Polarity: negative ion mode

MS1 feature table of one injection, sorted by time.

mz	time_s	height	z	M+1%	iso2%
685.514	1001	1.2e1	-	-	-
368.978	1001	6.7e0	-	-	-
761.603	1002	7.1e0	-	-	-
713.175	1002	2.6e1	-	-	-
293.181	1002	2.4e1	-	-	-
926.249	1002	1.5e1	-	-	-
796.625	1002	1.0e1	-	-	-
613.405	1002	9.4e0	-	-	-
741.440	1002	8.1e0	-	-	-
325.193	1003	2.8e1	-	-	-
118.930	1003	1.4e1	-	-	-
169.878	1003	9.3e0	-	-	-
467.322	1003	3.6e1	-	-	-
645.537	1003	1.3e1	-	-	-
406.277	1004	3.0e1	-	-	-
197.810	1004	1.3e1	-	-	-
537.352	1004	5.1e0	-	-	-
125.902	1004	5.1e0	-	-	-
925.229	1005	2.8e1	-	-	-
135.899	1005	1.9e1	-	-	-
760.625	1005	1.6e1	-	-	-
202.865	1005	1.5e1	-	-	-
184.869	1005	1.4e1	-	-	-
563.438	1005	1.4e1	-	-	-
395.271	1005	1.1e1	-	-	-
495.328	1005	3.5e1	-	-	-
425.348	1005	7.1e0	-	-	-
465.339	1006	3.5e1	-	-	-
102.935	1006	1.6e1	-	-	-
457.319	1006	1.1e1	-	-	-
874.667	1006	6.1e0	-	-	-
696.565	1007	1.0e1	-	-	-
713.490	1007	2.4e1	-	-	-
637.153	1007	1.0e1	-	-	-
137.890	1007	7.7e0	-	-	-
807.621	1008	2.3e1	-	-	-
198.865	1008	1.6e1	-	-	-
1001.250	1008	1.2e1	-	-	-
653.485	1008	1.1e1	-	-	-
118.899	1008	1.0e1	-	-	-
